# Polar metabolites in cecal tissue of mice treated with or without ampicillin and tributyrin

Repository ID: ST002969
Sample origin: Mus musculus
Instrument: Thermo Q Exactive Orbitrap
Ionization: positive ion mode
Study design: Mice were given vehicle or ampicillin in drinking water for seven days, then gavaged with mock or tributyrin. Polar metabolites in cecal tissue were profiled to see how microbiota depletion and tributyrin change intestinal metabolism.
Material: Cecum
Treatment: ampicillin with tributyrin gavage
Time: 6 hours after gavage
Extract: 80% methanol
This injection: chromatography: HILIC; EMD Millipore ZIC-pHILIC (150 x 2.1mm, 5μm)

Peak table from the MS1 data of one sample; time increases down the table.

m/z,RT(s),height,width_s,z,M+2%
194.085,182,6.9e5,29,1,6
190.107,182,5.1e5,18,1,-
130.159,182,3.3e5,57,1,-
194.118,182,1.4e5,27,-,-
158.081,182,8.0e4,31,-,-
129.139,182,6.2e4,49,-,-
793.556,182,2.4e5,55,-,-
690.506,182,2.4e5,61,-,-
777.561,182,2.1e5,64,-,-
800.615,182,1.0e5,42,-,-
625.518,182,8.7e4,26,-,-
90.091,184,4.4e5,135,1,-
59.061,184,2.7e5,18,-,-
150.113,184,1.5e5,26,-,-
106.086,184,1.5e5,26,-,-
112.087,184,1.3e5,33,-,-
95.060,184,9.6e4,66,-,-
143.154,184,6.0e4,42,-,-
115.123,184,5.7e4,35,-,-
87.055,184,5.6e4,83,-,-
433.242,184,5.5e4,16,-,-
718.573,184,3.0e5,51,-,-
792.589,184,2.5e5,77,-,-
845.681,184,1.3e5,33,-,-
638.308,184,6.8e4,88,-,-
678.506,184,6.6e4,37,-,-
714.541,184,6.4e4,31,-,-
824.614,184,6.3e4,18,-,-
799.541,184,5.5e4,33,-,-
88.112,185,2.1e5,88,-,-
157.170,185,6.8e4,42,-,-
126.066,185,6.1e4,51,-,-
674.511,186,1.1e5,66,-,-
839.561,186,1.1e5,7,-,-
824.554,186,5.7e4,24,-,-
74.096,187,2.5e5,117,-,-
338.342,187,2.1e5,68,-,-
139.098,187,1.4e5,53,-,-
304.300,187,1.1e5,29,1,-
102.055,187,8.5e4,59,-,-
89.079,187,6.3e4,92,-,-
348.311,187,5.4e4,35,-,-
776.557,188,4.2e5,68,-,-
774.541,188,3.2e5,70,-,-
687.577,188,1.6e5,40,-,-
822.635,188,7.0e4,26,-,-
798.634,188,6.8e4,24,-,-
797.528,188,6.5e4,29,-,-
720.548,189,1.1e5,59,-,-
798.538,189,9.3e4,37,-,-
662.571,189,6.8e4,44,-,-
609.270,189,5.7e4,7,-,-
466.175,189,5.5e4,26,-,-
868.678,189,5.3e4,11,-,-
796.525,191,1.3e5,42,-,-
713.608,191,1.3e5,37,-,-
854.570,191,5.9e4,11,-,-
803.669,191,5.4e4,13,-,-
72.975,193,8.0e4,7,-,-
742.633,195,1.5e5,33,1,-
637.305,197,1.7e5,110,-,-
872.708,197,7.5e4,105,-,-
61.040,198,2.8e5,83,-,-
256.300,198,7.0e4,39,-,-
339.345,198,5.3e4,51,-,-
84.056,198,5.2e4,85,-,-
714.605,199,4.9e5,44,1,16
686.573,199,4.2e5,40,-,-
685.577,199,1.1e5,37,-,-
830.698,199,6.1e4,13,-,-
765.525,200,2.4e5,61,-,-
738.506,200,1.6e5,46,1,-
714.506,200,1.4e5,59,-,-
72.975,202,8.3e4,33,-,-
741.526,202,2.4e5,62,-,-
739.544,202,5.1e4,9,-,-
775.545,204,1.7e5,57,-,-
746.511,206,6.1e4,22,-,-
168.096,207,1.1e5,75,-,-
491.299,211,5.3e4,17,-,-
258.116,213,6.7e4,24,-,-
655.335,213,1.1e5,110,-,-
441.202,215,6.9e4,44,-,-
698.511,215,5.9e4,35,-,-
799.602,215,5.0e4,24,-,-
147.076,217,1.0e5,79,-,-
271.060,218,6.6e5,24,1,-
531.274,219,5.6e4,90,-,-
453.343,221,6.7e4,17,-,-
128.953,231,5.3e4,74,-,-
285.076,235,1.3e5,28,-,-
871.568,237,5.3e4,35,-,-
72.976,239,7.3e4,17,-,-
677.551,239,5.1e4,7,-,-
717.589,241,7.3e4,37,-,-
733.611,241,6.1e4,63,-,-
585.524,243,9.4e4,35,-,-
153.066,246,5.9e5,88,1,-
611.540,246,9.6e4,48,-,-
730.596,246,9.0e4,18,-,-
